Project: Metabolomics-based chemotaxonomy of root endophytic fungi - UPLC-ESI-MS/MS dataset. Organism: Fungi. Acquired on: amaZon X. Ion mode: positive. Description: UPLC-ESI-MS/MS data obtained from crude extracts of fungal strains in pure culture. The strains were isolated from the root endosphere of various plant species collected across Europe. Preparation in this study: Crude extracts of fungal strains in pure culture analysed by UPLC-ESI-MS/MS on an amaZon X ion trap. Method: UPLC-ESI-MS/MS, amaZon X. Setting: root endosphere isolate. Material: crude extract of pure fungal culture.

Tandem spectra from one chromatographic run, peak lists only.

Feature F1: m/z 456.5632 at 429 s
396.319 [100], 397.319 [33], 398.271 [12]

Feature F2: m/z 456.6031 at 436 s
396.290 [100], 397.289 [26], 398.289 [56]
437.304 [5], 439.228 [7]

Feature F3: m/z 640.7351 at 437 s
596.298 [9], 597.317 [5], 622.275 [100]
623.233 [43], 624.233 [13]

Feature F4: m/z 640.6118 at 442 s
513.311 [7], 596.312 [11], 621.254 [28]
622.260 [100], 623.244 [48], 624.298 [14]

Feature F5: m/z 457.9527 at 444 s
392.308 [7], 396.299 [38], 397.330 [15]
398.287 [100], 399.305 [29], 400.320 [5]
421.197 [15], 422.286 [6], 438.245 [9]
439.229 [16], 440.300 [9], 441.156 [6]
456.243 [6]

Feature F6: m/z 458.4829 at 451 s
338.107 [5], 394.229 [5], 397.355 [7]
398.310 [100], 399.330 [24], 405.295 [4]
421.209 [10], 423.242 [9], 439.210 [16]
440.198 [10], 441.260 [31], 442.264 [5]

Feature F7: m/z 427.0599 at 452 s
211.127 [8], 267.201 [18], 269.169 [10]
283.173 [10], 285.160 [9], 295.059 [13]
299.136 [9], 311.098 [11], 315.181 [11]
337.220 [8], 338.117 [9], 395.259 [17]
400.294 [12], 407.258 [100], 408.235 [46]
409.231 [57], 410.271 [17], 425.120 [8]

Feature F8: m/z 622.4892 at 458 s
578.294 [10], 604.245 [100], 605.234 [44]
606.227 [11]

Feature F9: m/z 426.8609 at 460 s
216.998 [14], 267.135 [12], 283.179 [15]
285.141 [28], 313.151 [11], 327.164 [26]
369.187 [10], 379.139 [21], 384.102 [13]
389.286 [14], 391.221 [26], 395.245 [23]
396.276 [10], 397.290 [15], 407.199 [100]
408.233 [36], 409.210 [70], 410.193 [22]

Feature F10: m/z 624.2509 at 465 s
497.254 [8], 580.320 [10], 581.320 [5]
606.292 [100], 607.259 [49], 608.246 [19]

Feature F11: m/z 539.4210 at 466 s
380.330 [62], 396.246 [61], 439.146 [38]
440.330 [100], 481.204 [40], 482.042 [46]
492.104 [55], 492.920 [34], 494.020 [37]
495.301 [37], 517.114 [56], 518.033 [58]
520.143 [61], 521.098 [62], 521.902 [46]
522.142 [71], 523.121 [43], 530.181 [39]

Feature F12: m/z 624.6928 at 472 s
392.266 [5], 497.260 [8], 498.268 [4]
580.247 [8], 581.299 [5], 605.230 [6]
606.272 [100], 607.260 [46], 608.236 [21]

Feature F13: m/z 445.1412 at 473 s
267.120 [15], 299.258 [9], 331.157 [12]
367.138 [9], 377.252 [10], 379.068 [9]
381.247 [16], 391.229 [18], 396.182 [9]
397.289 [13], 407.196 [28], 408.287 [19]
409.203 [45], 410.289 [29], 425.252 [78]
426.269 [100], 427.232 [95], 428.283 [40]

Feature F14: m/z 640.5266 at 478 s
378.116 [7], 464.553 [5], 520.081 [10]
522.229 [7], 527.099 [5], 532.183 [6]
540.134 [5], 596.279 [5], 607.386 [7]
608.291 [6], 620.945 [10], 621.263 [26]
621.673 [6], 622.212 [100], 622.432 [15]
623.295 [53], 624.262 [28], 631.644 [6]

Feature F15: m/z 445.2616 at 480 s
283.159 [4], 329.171 [5], 331.161 [4]
369.176 [4], 381.262 [6], 391.274 [11]
399.326 [4], 401.015 [7], 408.196 [4]
409.243 [27], 410.173 [9], 425.153 [10]
426.220 [10], 427.239 [100], 428.222 [27]
429.288 [11]

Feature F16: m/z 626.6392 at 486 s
582.291 [7], 583.380 [6], 608.332 [100]
609.261 [40], 610.276 [23]

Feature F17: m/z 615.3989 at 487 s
423.329 [10], 424.283 [5], 453.309 [100]
454.271 [27]

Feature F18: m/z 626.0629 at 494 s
606.288 [100], 607.299 [41], 608.275 [83]
609.296 [35], 610.302 [9]

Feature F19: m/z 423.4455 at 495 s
165.203 [19], 223.048 [18], 259.116 [17]
263.074 [27], 281.096 [25], 285.259 [26]
293.098 [21], 335.237 [24], 363.960 [19]
369.080 [24], 382.120 [38], 395.175 [31]
399.011 [19], 402.468 [17], 404.168 [34]
405.317 [100], 406.237 [42], 417.097 [18]

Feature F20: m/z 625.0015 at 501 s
497.222 [5], 505.259 [5], 536.964 [4]
565.202 [4], 566.995 [5], 572.798 [4]
605.340 [10], 606.254 [100], 607.259 [57]
608.263 [97], 609.295 [30]

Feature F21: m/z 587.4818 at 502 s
265.113 [10], 267.157 [44], 268.143 [8]
389.222 [4], 407.261 [17], 408.320 [7]
425.272 [22], 426.300 [6], 569.221 [100]
570.202 [22]

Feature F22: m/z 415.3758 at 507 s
117.095 [6], 119.113 [100], 120.103 [11]
127.039 [7], 133.092 [17], 247.067 [8]
259.034 [7], 277.064 [15], 279.137 [9]
295.071 [35], 296.005 [5], 397.122 [12]

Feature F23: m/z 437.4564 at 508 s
169.103 [6], 273.071 [9], 289.928 [4]
303.089 [100], 304.105 [22], 358.178 [5]
396.053 [6], 407.146 [17], 419.058 [5]
421.354 [5]

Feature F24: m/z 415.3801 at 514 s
117.094 [5], 119.116 [100], 120.097 [11]
127.085 [11], 133.106 [14], 151.040 [6]
247.069 [11], 259.102 [4], 277.039 [18]
279.125 [12], 295.046 [49], 296.111 [4]
397.145 [15], 398.081 [6]

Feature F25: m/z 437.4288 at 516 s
184.928 [6], 211.101 [10], 243.016 [12]
268.090 [11], 303.047 [100], 304.086 [9]
323.179 [7], 377.143 [7], 379.097 [5]
407.087 [7], 415.206 [5], 418.769 [5]
419.197 [17], 419.346 [6], 419.979 [7]
420.169 [6], 421.437 [7], 428.388 [6]

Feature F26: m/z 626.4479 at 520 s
299.110 [9], 349.070 [12], 419.199 [14]
469.141 [6], 607.227 [6], 608.300 [100]
609.275 [51], 610.277 [17]

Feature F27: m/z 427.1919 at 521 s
229.150 [11], 237.069 [14], 283.117 [14]
311.182 [26], 312.146 [17], 325.173 [10]
355.119 [11], 379.235 [12], 380.275 [14]
389.238 [14], 390.266 [14], 391.216 [20]
396.240 [18], 397.219 [15], 407.249 [66]
408.236 [84], 409.238 [100], 410.205 [39]

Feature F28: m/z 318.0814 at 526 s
102.134 [6], 264.297 [4], 265.301 [5]
270.290 [7], 282.272 [44], 283.210 [7]
300.264 [100], 301.223 [13]

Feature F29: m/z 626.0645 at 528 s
394.186 [17], 396.234 [11], 412.274 [100]
413.259 [16], 419.151 [16], 501.157 [10]
503.301 [15], 504.300 [13], 580.295 [13]
586.157 [15], 589.027 [12], 604.603 [11]
606.259 [31], 607.274 [29], 607.804 [12]
608.282 [52], 609.225 [29], 610.306 [19]

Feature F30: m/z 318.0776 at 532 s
106.084 [6], 116.084 [7], 189.141 [6]
217.970 [8], 219.140 [8], 238.241 [6]
244.928 [13], 270.019 [9], 270.213 [10]
271.242 [19], 274.078 [14], 282.314 [73]
283.245 [17], 289.834 [10], 300.272 [100]
301.220 [45], 301.811 [11], 313.085 [7]

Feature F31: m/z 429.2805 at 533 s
173.149 [10], 204.063 [17], 269.142 [53]
270.190 [14], 299.198 [8], 301.174 [12]
353.213 [100], 354.148 [19], 375.206 [9]
381.235 [12], 393.259 [35], 398.290 [82]
399.284 [15], 400.253 [13], 409.254 [45]
410.278 [22], 411.227 [56], 412.163 [20]

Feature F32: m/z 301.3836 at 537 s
227.111 [59], 228.134 [42], 229.187 [4]
240.130 [19], 241.089 [6], 255.168 [14]
256.173 [6], 257.195 [7], 258.094 [31]
259.138 [4], 283.137 [100], 284.154 [22]

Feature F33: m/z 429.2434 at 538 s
177.108 [9], 269.216 [24], 290.741 [9]
310.039 [11], 321.142 [9], 353.222 [18]
391.253 [63], 392.304 [30], 393.245 [12]
394.237 [14], 398.297 [46], 399.358 [13]
409.251 [71], 410.256 [100], 411.236 [66]
412.169 [34], 412.344 [13], 427.256 [9]

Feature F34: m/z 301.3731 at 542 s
201.092 [10], 217.053 [5], 227.123 [72]
228.137 [39], 229.050 [8], 230.165 [5]
240.087 [32], 241.108 [6], 255.162 [19]
256.160 [10], 257.164 [17], 258.084 [34]
265.084 [5], 266.084 [5], 282.211 [23]
283.169 [100], 284.156 [17], 287.209 [5]

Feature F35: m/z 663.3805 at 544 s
440.291 [6], 495.244 [6], 496.240 [10]
543.370 [11], 544.280 [6], 549.212 [5]
551.262 [59], 552.228 [24], 607.300 [100]
608.298 [44], 625.347 [6], 643.406 [5]
644.294 [11], 645.094 [6], 645.299 [5]
647.177 [7], 647.432 [8], 654.130 [8]

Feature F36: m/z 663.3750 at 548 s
495.218 [14], 543.336 [12], 544.359 [5]
551.269 [70], 552.235 [22], 553.195 [5]
603.381 [4], 607.269 [100], 608.275 [47]
621.042 [5], 625.164 [5], 626.280 [6]
643.312 [7], 644.257 [8], 645.154 [5]
646.157 [7], 647.321 [14], 653.715 [4]

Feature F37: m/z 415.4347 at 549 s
119.103 [96], 133.092 [24], 142.168 [17]
160.127 [38], 277.140 [16], 294.135 [16]
294.986 [44], 310.080 [16], 368.055 [31]
381.314 [27], 387.667 [16], 396.139 [24]
397.262 [100], 398.209 [52], 399.279 [49]
401.110 [24], 405.206 [16], 407.168 [16]

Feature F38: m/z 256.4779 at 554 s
158.207 [28], 175.079 [46], 185.166 [38]
197.146 [31], 198.054 [48], 199.120 [55]
207.022 [29], 212.936 [34], 216.881 [66]
219.166 [68], 233.286 [33], 233.799 [100]
235.772 [47], 236.873 [30], 238.020 [33]
238.272 [33], 240.191 [29], 248.898 [40]

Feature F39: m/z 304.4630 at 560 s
149.042 [6], 212.220 [100], 229.053 [4]
244.913 [7], 246.150 [6], 267.204 [5]
276.080 [6], 276.775 [4], 280.800 [25]
281.802 [7], 282.828 [5], 285.129 [6]
286.977 [5]

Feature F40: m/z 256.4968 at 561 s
160.116 [13], 161.084 [10], 166.959 [20]
173.107 [7], 186.178 [16], 206.990 [9]
211.084 [12], 213.808 [30], 231.766 [9]
233.806 [100], 236.861 [19], 237.136 [79]
237.867 [13], 238.211 [27], 238.991 [27]
241.865 [10], 242.091 [9], 252.959 [8]

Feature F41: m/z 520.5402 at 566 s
184.071 [100], 185.032 [4], 502.268 [82]
503.278 [26], 504.292 [8]

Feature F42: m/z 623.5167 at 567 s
351.154 [7], 369.100 [35], 370.113 [11]
423.188 [100], 424.151 [25], 425.190 [5]
441.194 [15], 442.201 [4], 477.216 [43]
478.247 [13], 495.191 [41], 496.180 [9]
551.174 [63], 552.150 [18], 553.169 [5]
569.145 [63], 570.163 [25], 571.152 [6]

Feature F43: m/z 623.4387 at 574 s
351.048 [14], 369.082 [43], 423.139 [100]
441.198 [19], 477.204 [52], 495.167 [31]
496.149 [23], 551.151 [65], 552.250 [23]
569.149 [63], 570.111 [15], 594.335 [15]
603.421 [14], 604.284 [72], 604.855 [14]
605.238 [23], 606.312 [16], 606.997 [23]

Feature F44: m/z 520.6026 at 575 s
184.072 [26], 502.304 [100], 503.297 [29]
504.255 [5]

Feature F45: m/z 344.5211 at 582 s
103.102 [4], 120.148 [100], 244.937 [19]
282.342 [5], 300.305 [78], 301.308 [22]

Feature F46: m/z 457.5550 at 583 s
184.111 [22], 202.137 [100], 204.033 [13]
288.927 [12], 377.197 [14], 396.281 [16]
398.245 [24], 399.307 [17], 413.116 [15]
420.040 [11], 422.247 [16], 426.253 [10]
438.044 [38], 438.326 [13], 438.977 [14]
440.253 [42], 441.188 [22], 446.266 [10]

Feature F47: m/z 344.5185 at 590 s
120.113 [50], 240.182 [20], 241.147 [7]
243.085 [6], 244.897 [100], 245.911 [15]
254.115 [7], 280.146 [9], 300.355 [17]
301.259 [10], 301.677 [8], 303.915 [7]
306.915 [6], 316.976 [7], 325.175 [6]
326.161 [10], 327.015 [9], 339.101 [5]

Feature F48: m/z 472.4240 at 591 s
198.153 [21], 216.138 [100], 217.167 [15]
300.255 [9], 436.344 [6], 437.393 [4]
454.356 [52], 455.321 [14]

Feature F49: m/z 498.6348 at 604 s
236.128 [11], 479.324 [6], 480.345 [100]
481.303 [33], 482.325 [7]

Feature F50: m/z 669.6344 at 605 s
227.125 [18], 243.161 [31], 271.133 [31]
331.154 [31], 419.192 [64], 435.117 [24]
463.165 [19], 557.179 [51], 624.417 [22]
625.341 [28], 632.420 [18], 645.052 [29]
650.314 [49], 650.925 [25], 651.256 [53]
651.951 [28], 652.349 [100], 653.399 [43]

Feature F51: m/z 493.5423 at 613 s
243.110 [49], 327.088 [18], 355.209 [17]
369.195 [21], 381.150 [100], 382.192 [19]
398.380 [28], 435.041 [26], 447.235 [29]
458.220 [19], 470.265 [18], 474.126 [19]
475.191 [46], 476.027 [30], 476.267 [28]
477.223 [17], 483.255 [65], 484.252 [18]

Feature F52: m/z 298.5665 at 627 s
115.990 [11], 127.111 [32], 136.989 [11]
185.933 [21], 186.928 [38], 198.959 [17]
199.977 [26], 227.178 [21], 234.209 [20]
241.115 [42], 256.959 [15], 258.860 [6]
275.865 [40], 279.109 [33], 279.297 [82]
279.778 [100], 281.103 [90], 282.029 [32]

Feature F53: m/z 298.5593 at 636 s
131.051 [4], 183.158 [75], 240.959 [11]
243.031 [8], 243.186 [7], 251.136 [9]
261.214 [19], 278.777 [14], 279.195 [100]
282.083 [4]

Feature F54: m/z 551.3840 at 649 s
199.077 [17], 215.190 [15], 236.112 [15]
243.134 [21], 271.098 [26], 287.050 [39]
303.074 [15], 350.177 [14], 393.298 [18]
425.170 [100], 426.253 [19], 465.231 [82]
466.123 [22], 479.235 [15], 532.049 [15]
533.138 [24], 533.399 [23], 542.660 [16]

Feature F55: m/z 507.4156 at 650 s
171.092 [13], 243.077 [16], 287.147 [14]
349.127 [11], 350.153 [9], 381.133 [100]
382.160 [20], 404.397 [9], 421.166 [54]
424.519 [10], 447.660 [14], 460.816 [12]
463.259 [12], 468.064 [9], 487.965 [9]
489.023 [13], 489.269 [23], 490.160 [19]

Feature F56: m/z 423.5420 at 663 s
211.867 [7], 239.119 [8], 267.179 [16]
268.119 [100], 269.154 [20], 270.182 [7]
284.220 [7], 302.202 [10], 307.180 [10]
360.976 [7], 363.298 [7], 365.265 [11]
378.144 [8], 404.083 [7], 405.140 [16]
406.743 [7], 407.122 [28], 407.303 [39]

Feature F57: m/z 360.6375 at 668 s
268.263 [100], 269.266 [19], 341.277 [15]

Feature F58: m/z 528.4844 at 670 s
255.130 [5], 273.131 [11], 447.257 [9]
509.205 [9], 509.435 [5], 510.349 [100]
511.296 [57], 512.034 [7], 512.366 [10]

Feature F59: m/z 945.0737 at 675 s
377.180 [31], 632.095 [37], 689.350 [40]
760.210 [29], 797.201 [30], 799.625 [88]
800.555 [71], 890.772 [29], 900.578 [29]
908.310 [30], 913.804 [36], 917.544 [34]
921.929 [59], 924.097 [46], 925.545 [39]
935.428 [30], 942.723 [100], 945.079 [52]

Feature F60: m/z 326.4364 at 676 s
133.143 [16], 184.139 [52], 187.196 [100]
190.053 [14], 221.240 [17], 225.179 [14]
235.146 [14], 235.898 [19], 243.124 [19]
283.772 [14], 291.054 [15], 302.118 [13]
306.905 [29], 307.169 [81], 308.012 [23]
312.959 [15], 317.928 [16], 324.314 [17]

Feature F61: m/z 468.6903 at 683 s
311.304 [23], 312.320 [9], 328.328 [15]
368.359 [100], 369.333 [25], 370.322 [5]

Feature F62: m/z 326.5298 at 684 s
133.125 [14], 184.008 [22], 187.236 [100]
215.084 [10], 221.115 [9], 232.923 [24]
250.928 [9], 265.084 [25], 271.005 [29]
282.868 [10], 292.272 [11], 301.816 [19]
303.810 [16], 304.273 [14], 307.111 [19]
308.305 [9], 323.678 [19], 324.148 [9]

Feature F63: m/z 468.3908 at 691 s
283.137 [6], 310.382 [8], 311.312 [11]
312.380 [50], 313.326 [17], 326.334 [74]
327.336 [31], 328.314 [11], 368.347 [26]
369.424 [7], 408.143 [7], 449.230 [15]
450.309 [5], 451.270 [21], 466.465 [100]

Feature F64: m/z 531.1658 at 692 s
171.121 [33], 255.083 [21], 312.230 [17]
337.120 [29], 349.148 [100], 350.066 [12]
399.260 [15], 431.299 [17], 499.039 [12]
511.284 [94], 511.444 [34], 512.318 [90]
512.740 [12], 513.149 [25], 513.373 [16]
514.410 [24], 515.253 [50], 529.241 [18]

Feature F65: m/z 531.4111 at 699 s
279.241 [18], 349.118 [16], 375.296 [16]
411.301 [59], 412.381 [18], 415.217 [17]
432.029 [48], 432.983 [100], 434.016 [30]
454.147 [19], 484.164 [18], 490.106 [17]
512.007 [18], 512.310 [30], 513.004 [35]
514.226 [23], 515.214 [83], 516.236 [16]

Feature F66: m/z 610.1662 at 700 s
303.071 [5], 330.094 [13], 332.106 [100]
333.146 [13], 503.329 [5], 590.832 [6]
591.382 [9], 592.158 [6], 594.134 [4]
598.303 [4], 608.460 [5]

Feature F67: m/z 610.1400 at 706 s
279.082 [32], 355.015 [44], 356.234 [38]
377.215 [39], 382.167 [35], 537.344 [37]
548.404 [49], 549.211 [100], 550.060 [46]
563.042 [89], 575.384 [38], 590.407 [55]
591.055 [56], 591.320 [69], 592.154 [57]
592.421 [50], 593.390 [68], 594.390 [33]

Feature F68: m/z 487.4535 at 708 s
305.134 [20], 422.018 [25], 424.006 [14]
424.993 [15], 426.401 [54], 427.220 [100]
428.189 [24], 429.105 [14], 441.079 [16]
442.088 [14], 445.078 [24], 447.977 [51]
467.338 [14], 468.205 [20], 469.281 [28]
470.258 [16], 471.249 [28], 485.335 [18]

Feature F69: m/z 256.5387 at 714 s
100.050 [18], 103.113 [19], 109.121 [23]
114.104 [23], 128.101 [19], 130.131 [100]
144.180 [73], 149.091 [19], 149.897 [16]
158.109 [33], 163.137 [19], 172.170 [31]
186.185 [39], 200.038 [19], 200.211 [17]
215.770 [24], 232.819 [29], 233.802 [47]

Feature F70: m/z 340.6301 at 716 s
102.059 [49], 123.141 [25], 155.142 [27]
170.145 [26], 223.053 [30], 241.064 [28]
263.085 [27], 282.018 [34], 303.148 [27]
304.213 [41], 312.279 [44], 316.307 [40]
320.680 [27], 321.192 [100], 322.229 [32]
323.199 [97], 335.115 [34], 335.991 [28]

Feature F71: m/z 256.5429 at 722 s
121.135 [11], 123.084 [8], 130.117 [13]
144.123 [8], 158.129 [7], 172.224 [13]
173.113 [8], 185.083 [7], 186.198 [8]
187.172 [10], 195.898 [11], 199.041 [13]
211.178 [7], 215.912 [9], 219.167 [18]
233.842 [63], 235.811 [9], 237.177 [100]

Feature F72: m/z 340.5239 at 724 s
111.065 [28], 122.080 [32], 171.872 [25]
185.063 [53], 186.060 [29], 187.081 [44]
187.990 [39], 200.099 [29], 207.209 [25]
212.962 [33], 220.241 [35], 243.125 [31]
262.163 [28], 263.207 [25], 311.201 [30]
312.250 [23], 313.342 [37], 321.184 [100]

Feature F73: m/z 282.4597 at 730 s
111.147 [5], 125.137 [7], 135.177 [8]
149.112 [11], 151.177 [7], 153.116 [4]
156.188 [4], 163.139 [13], 165.166 [6]
177.185 [11], 191.180 [8], 198.154 [4]
247.216 [100], 248.219 [21], 264.228 [4]
265.197 [73], 266.207 [13]

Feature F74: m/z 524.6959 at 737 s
313.270 [100], 314.275 [18], 331.273 [10]
357.697 [5], 358.241 [9], 359.203 [99]
359.681 [39], 360.182 [53], 361.205 [11]
387.086 [4], 479.167 [7], 481.140 [6]
